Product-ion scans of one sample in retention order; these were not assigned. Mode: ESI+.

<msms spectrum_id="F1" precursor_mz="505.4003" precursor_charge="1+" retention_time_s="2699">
<productMz>137.0262 171.0735 248.9734 343.0642 348.1115 363.4374 383.0844 427.1833 431.3047 445.3068 446.1220 447.8332 487.4691 488.5707 496.7653 497.3660 505.4026</productMz>
<intensity>7 5 15 11 7 3 8 14 9 26 19 12 50 2 47 37 100</intensity>
</msms>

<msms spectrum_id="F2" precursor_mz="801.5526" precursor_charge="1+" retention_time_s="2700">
<productMz>184.0801 185.0936 219.1650 256.1748 393.3910 405.2963 433.1314 450.4018 463.3020 488.4668 497.3154 500.2296 559.4357 599.7319 615.5800 629.5270 633.3777 660.9323 663.1465 678.6697 695.5415 703.4647 728.4800 741.6354 742.4962 774.4778 783.7083 784.6455</productMz>
<intensity>100 23 43 16 15 11 7 11 21 16 8 18 10 17 14 9 12 17 11 20 23 24 12 17 47 7 46 25</intensity>
</msms>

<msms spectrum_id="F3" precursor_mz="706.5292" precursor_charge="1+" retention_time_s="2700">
<productMz>104.1074 124.9998 184.0732 185.0768 186.0776</productMz>
<intensity>1 3 100 24 11</intensity>
</msms>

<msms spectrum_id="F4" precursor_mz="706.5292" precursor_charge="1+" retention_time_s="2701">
<productMz>183.9653 185.0034 186.0180 448.3322 482.4178 688.7123</productMz>
<intensity>100 28 13 1 4 1</intensity>
</msms>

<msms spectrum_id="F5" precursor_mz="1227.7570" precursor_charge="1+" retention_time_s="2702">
<productMz>530.4771 675.5789 735.4290 806.6558 841.6777 850.5829 921.4360 935.8571 942.4580 966.5348 1057.6383 1087.6772 1097.9435 1104.5524 1111.5354 1124.4653 1140.2869 1174.5525</productMz>
<intensity>27 25 54 69 51 19 39 38 32 51 8 100 29 23 23 51 25 13</intensity>
</msms>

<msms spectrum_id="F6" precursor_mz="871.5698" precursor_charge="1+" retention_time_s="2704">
<productMz>184.0734 185.0762 186.2269 267.0610 269.2242 283.0186 313.2803 333.7172 339.1721 365.1481 386.7884 446.1245 494.6964 555.4932 589.5314 611.5434 862.6060</productMz>
<intensity>72 12 7 7 12 100 11 7 8 8 7 8 7 9 17 29 9</intensity>
</msms>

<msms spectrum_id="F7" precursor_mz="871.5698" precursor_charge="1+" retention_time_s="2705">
<productMz>184.0837 252.2103 271.1843 282.9482 314.2612 487.3563 505.3639 529.6543 561.2963 585.3817 588.8714 589.6132 603.5463 611.5898 614.9663 629.6279 635.4958 644.4536 671.5436 672.6184 686.5741 727.3474 770.5483 811.6678 813.7987 844.6603 853.6245 865.6514</productMz>
<intensity>4 2 2 41 3 2 17 2 2 9 4 22 5 100 3 7 3 3 4 14 3 4 3 5 4 3 12 3</intensity>
</msms>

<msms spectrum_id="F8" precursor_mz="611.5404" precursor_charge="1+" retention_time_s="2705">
<productMz>269.2593 271.3130 283.2261 287.2395 307.2867 355.1926 356.1113 499.3499 555.3272 556.3425 593.6658</productMz>
<intensity>6 2 1 2 8 4 11 8 100 2 2</intensity>
</msms>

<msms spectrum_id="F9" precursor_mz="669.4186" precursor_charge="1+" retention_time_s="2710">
<productMz>227.1213 270.1837 292.1946 293.1157 297.3096 301.1830 311.3445 313.1905 327.2510 329.3484 369.2840 373.2845 415.3133 464.4034 482.3995 495.1248 551.3112 569.4481 576.0776 613.3171 614.0853 627.4837 637.1481 648.2638 651.6425 652.3719 653.1721 654.4717</productMz>
<intensity>6 9 11 8 8 16 5 8 22 7 27 19 18 5 14 12 25 19 10 100 22 6 17 15 19 17 16 14</intensity>
</msms>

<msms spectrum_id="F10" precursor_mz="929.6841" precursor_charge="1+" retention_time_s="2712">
<productMz>387.4080 469.3864 483.4338 560.4005 576.4196 629.4967 654.6581 660.2758 665.4509 746.6824 773.8079 787.6809 789.1855 816.6949 829.4817 841.9165 844.6963 845.5126 848.8912 855.5630 869.7697 871.2992 873.8054 883.7327 893.5669 910.9926 911.7756 912.4967</productMz>
<intensity>6 85 100 7 9 6 7 6 10 6 8 20 7 8 6 5 13 9 11 6 17 11 6 8 12 10 56 18</intensity>
</msms>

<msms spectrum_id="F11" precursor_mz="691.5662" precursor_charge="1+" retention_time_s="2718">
<productMz>124.9997 184.0731 185.0768 186.0775</productMz>
<intensity>2 100 27 12</intensity>
</msms>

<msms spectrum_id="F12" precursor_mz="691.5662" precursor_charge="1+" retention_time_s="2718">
<productMz>183.9667 184.9899 186.0178 235.1307 335.3266 352.3596 372.2404 396.0434 408.2926 413.3980 461.2466 476.2592 492.3645 552.5129 604.6406 632.3700 636.3303 653.1818 658.1551 673.4009 674.8138</productMz>
<intensity>100 6 8 2 6 12 12 8 5 6 12 15 4 4 7 8 4 3 4 14 38</intensity>
</msms>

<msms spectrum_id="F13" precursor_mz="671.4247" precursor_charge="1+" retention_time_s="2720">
<productMz>184.0253 227.0933 236.9730 259.1103 300.1048 488.6999 513.2085 536.5618 540.5529 544.3819 547.6353 566.4636 573.5331 584.3853 585.6999 593.5743 595.5910 611.4286 612.5712 613.3928 614.3640 615.2341 628.4913 631.5052 645.2484 653.4926 654.5640 671.4347</productMz>
<intensity>10 4 4 5 4 5 6 7 4 8 5 4 7 8 4 4 5 5 43 9 9 6 4 6 6 36 21 100</intensity>
</msms>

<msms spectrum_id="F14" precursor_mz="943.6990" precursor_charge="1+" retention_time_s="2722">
<productMz>287.0598 419.1783 483.3533 495.3624 512.3567 557.4932 578.2792 605.3336 679.3871 681.6302 683.5349 701.6630 706.4277 720.7845 727.8422 782.0466 782.7628 856.6149 862.3600 883.6569 885.6721 887.5425 898.0975 907.6735 908.5195 916.5299 925.5465 926.5004</productMz>
<intensity>5 3 100 2 2 4 3 2 10 3 15 3 2 3 2 5 2 4 5 5 4 6 3 2 5 2 43 17</intensity>
</msms>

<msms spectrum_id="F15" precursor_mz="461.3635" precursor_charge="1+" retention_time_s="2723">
<productMz>99.1140 113.1264 141.1350 149.0113 155.1521 167.1327 275.1960 289.1230 301.9698 303.1557 307.1856 321.2237</productMz>
<intensity>20 3 56 6 47 2 1 100 4 85 38 28</intensity>
</msms>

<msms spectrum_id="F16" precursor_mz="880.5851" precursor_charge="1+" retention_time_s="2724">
<productMz>184.0960 286.9213 311.1182 389.8880 421.1593 463.2573 478.4198 556.5624 564.5284 583.8060 610.4517 617.7990 625.1574 637.5864 677.6620 692.4904 722.5807 793.3882 820.4302 821.6008 824.4788 834.6783 837.1676 845.6653 852.2201 853.5618 862.6312 863.5444</productMz>
<intensity>10 100 4 2 3 3 3 18 2 2 2 6 8 3 4 3 6 12 6 21 8 3 4 3 6 4 12 7</intensity>
</msms>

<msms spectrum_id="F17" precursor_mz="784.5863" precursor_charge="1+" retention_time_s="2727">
<productMz>183.9785 219.1027 436.3260 437.4212 482.4047 501.3179 526.0345 564.6261 565.5674 566.4763 589.6144 601.6246 643.7073 654.5466 666.4701 683.6467 697.8885 699.0776 701.4260 725.5955 726.6466 728.8114 741.6110 758.0586 766.5634 767.5507 769.7020 784.5831</productMz>
<intensity>36 5 4 9 7 4 3 3 5 3 4 10 10 3 3 3 5 4 3 23 5 11 13 4 53 7 5 100</intensity>
</msms>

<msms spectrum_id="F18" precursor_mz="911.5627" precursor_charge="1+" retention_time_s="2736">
<productMz>121.1013 164.7958 184.0733 185.1309 199.1478 213.1640 222.2312 234.8405 265.0061 269.2265 283.0188 283.2413 284.0222 285.0224 293.2266 311.2368 340.2900 341.3049 349.2503 367.2620 385.2751 395.3161 629.5432 651.5320 657.3465 710.8154 749.5131 911.5665</productMz>
<intensity>5 4 35 5 4 8 4 5 6 11 100 7 33 16 22 41 5 67 5 58 11 5 10 40 14 5 7 51</intensity>
</msms>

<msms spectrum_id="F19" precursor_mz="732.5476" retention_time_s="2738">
<productMz>184.0132 185.0180 186.0844 221.1539 253.1044 394.3708 468.2581 477.4626 493.7153 508.4424 519.3599 543.3946 545.9375 582.4694 587.5956 592.4280 601.4313 628.8677 633.7886 655.5417 671.8092 673.5065 674.5695 684.6011 688.3717 714.8031 715.6003 732.5549</productMz>
<intensity>100 48 8 4 7 5 5 11 6 5 4 6 4 5 23 7 8 4 5 4 7 7 11 5 6 16 10 72</intensity>
</msms>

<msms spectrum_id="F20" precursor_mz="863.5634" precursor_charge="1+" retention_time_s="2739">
<productMz>285.0369 417.1225 439.3600 462.5536 479.1813 536.9801 578.4890 579.4603 599.4066 618.6604 671.6674 675.6580 678.7770 680.6062 696.7123 699.1444 701.6570 743.7363 752.7443 770.7454 776.5511 777.3480 778.6570 803.5725 804.8719 813.5619 845.6082 846.9653</productMz>
<intensity>36 20 19 11 19 13 22 30 12 13 15 15 24 23 12 13 14 11 26 11 14 29 31 11 74 17 100 17</intensity>
</msms>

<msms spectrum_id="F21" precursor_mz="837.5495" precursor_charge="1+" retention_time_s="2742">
<productMz>184.0832 389.1824 476.5188 477.3788 551.3546 556.2424 569.5380 598.1709 651.8932 652.6342 654.6133 676.2684 691.8851 696.5032 700.3575 707.4613 723.6586 750.4548 752.6133 777.5649 778.7360 779.7052 787.4675 805.4143 808.4027 819.6942 820.4269 821.5348</productMz>
<intensity>21 6 20 35 9 8 6 9 12 25 8 6 7 13 6 10 8 7 87 7 35 8 7 7 9 100 7 7</intensity>
</msms>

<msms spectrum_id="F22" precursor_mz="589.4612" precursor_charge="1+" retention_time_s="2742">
<productMz>135.1165 137.1499 251.1745 265.2036 277.3090 307.3592 313.3128 319.2821 327.2901 339.3333 433.6703 470.7140 474.3374 501.3046 515.6599 529.7022 530.5643 531.4256 532.3600 533.4452 545.4581 548.5045 552.5662 555.2682 570.6548 571.4825 572.4324 586.8704</productMz>
<intensity>5 3 8 9 3 4 23 9 12 21 3 5 6 3 8 7 5 100 4 6 3 4 4 4 18 29 8 3</intensity>
</msms>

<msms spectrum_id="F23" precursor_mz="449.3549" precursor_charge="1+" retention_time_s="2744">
<productMz>85.0692 100.1249 141.0855 142.0710 143.0908 148.8990 150.1344 150.9789 165.0092 193.1619 247.1365 251.2258 265.2589 290.0963 291.2061 308.2694 309.1683 320.2147 337.3089 365.2945 389.7259 393.1037 403.3087 407.4141 414.3516 431.2551 432.2692 433.1403</productMz>
<intensity>13 5 31 24 11 10 15 8 4 6 5 5 10 100 97 23 11 4 5 14 11 6 4 5 6 32 8 20</intensity>
</msms>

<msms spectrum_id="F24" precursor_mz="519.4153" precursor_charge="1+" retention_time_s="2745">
<productMz>123.1056 135.1604 137.9740 146.0337 193.1382 207.0856 211.1753 229.1559 262.2814 277.1071 302.3032 358.0904 392.2636 393.2131 397.4121 413.1781 425.1866 432.2727 439.3718 445.4934 457.4176 463.1758 477.3730 483.5119 484.4610 501.5952 503.7736 513.9828</productMz>
<intensity>13 11 11 13 29 16 24 17 32 19 14 23 23 20 12 17 23 31 16 17 14 34 18 14 27 100 29 37</intensity>
</msms>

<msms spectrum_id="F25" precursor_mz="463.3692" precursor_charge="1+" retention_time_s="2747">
<productMz>85.0558 99.0639 141.1149 155.0829 156.1525 167.1251 182.9514 249.0864 277.0913 289.0949 290.1760 291.0920 295.1045 303.1505 304.1229 305.2206 307.1990 309.2082 321.1955 322.2389 323.2679 333.1367 338.1589 351.1478 353.2910 445.4292 446.2388 457.7841</productMz>
<intensity>9 14 35 12 11 5 9 6 13 21 57 52 19 13 41 42 4 13 5 8 8 29 5 100 7 47 15 6</intensity>
</msms>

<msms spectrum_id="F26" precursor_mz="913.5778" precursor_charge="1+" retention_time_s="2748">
<productMz>219.8690 297.2454 298.9883 339.2003 341.3043 368.3172 371.3355 389.3109 563.3645 609.1293 631.5085 649.5051 651.5645 652.5565 653.5799 654.5702 657.6138 658.4221 659.2820 671.6120 730.5732 752.7255 825.7003 853.4680 854.6434 881.5029 895.5636 896.7286</productMz>
<intensity>1 1 2 1 1 3 4 1 1 1 2 1 8 10 100 2 3 4 2 4 1 2 1 1 2 1 10 4</intensity>
</msms>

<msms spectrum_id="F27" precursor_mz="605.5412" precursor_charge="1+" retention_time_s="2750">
<productMz>135.1260 136.0245 137.1481 149.1087 150.1878 151.1323 165.0965 166.1370 202.1847 223.2506 238.1755 247.2884 248.2718 252.2003 265.2049 266.1860 267.2843 307.3269 321.3387 322.3379 323.3496 340.3776 386.2077 477.0726 513.6677 530.4752 531.5280 549.5200</productMz>
<intensity>6 7 5 3 3 3 4 2 3 3 3 9 14 2 83 100 36 4 13 26 19 3 3 3 3 16 32 7</intensity>
</msms>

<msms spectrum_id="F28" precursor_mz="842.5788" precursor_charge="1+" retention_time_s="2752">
<productMz>184.0984 215.0912 269.1454 321.9568 513.5157 585.7072 588.3320 613.6023 659.4667 683.3307 695.8433 711.5769 712.7172 732.9408 740.8076 741.6328 756.3103 766.5637 782.5408 783.5387 784.4698 798.0293 799.9164 806.6718 807.7504 815.7078 824.7932 842.5697</productMz>
<intensity>43 6 6 10 8 7 10 11 73 38 7 8 11 6 11 21 10 6 15 31 11 9 6 8 7 8 39 100</intensity>
</msms>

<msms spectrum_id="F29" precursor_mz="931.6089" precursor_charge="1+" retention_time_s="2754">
<productMz>286.9345 469.3960 470.4641 471.5700 484.3428 485.4842 649.3068 653.4672 667.6317 671.5795 673.7350 689.5828 714.7234 751.5674 776.4335 830.9661 833.7042 846.7567 872.6146 873.7025 887.7594 890.1472 893.5284 895.7581 896.7296 913.1993 913.8663 914.7847</productMz>
<intensity>100 6 13 4 10 7 4 4 4 4 7 4 3 3 4 4 3 3 7 5 4 4 3 14 3 7 15 5</intensity>
</msms>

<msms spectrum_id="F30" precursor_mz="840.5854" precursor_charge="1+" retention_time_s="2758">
<productMz>258.1262 545.4105 550.4957 567.3003 569.4635 583.5206 584.3661 595.2993 616.2263 626.4891 641.3815 658.4861 687.7302 743.7355 747.5170 753.5048 779.7777 781.6792 782.5459 794.9125 798.1490 805.6404 810.0612 822.7621 823.7183 824.4955 825.9103 836.5154</productMz>
<intensity>92 85 26 19 24 18 35 30 16 20 32 21 24 18 30 22 22 31 67 16 35 75 27 33 100 68 27 19</intensity>
</msms>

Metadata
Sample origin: Homo sapiens
MS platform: LTQ Orbitrap Velos
Time: 7 h
Method: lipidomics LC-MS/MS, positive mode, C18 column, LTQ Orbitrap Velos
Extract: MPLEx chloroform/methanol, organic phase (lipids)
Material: cultured lung cells, lipid extract
Treatment: mock infection
Strain: Calu-3
Project: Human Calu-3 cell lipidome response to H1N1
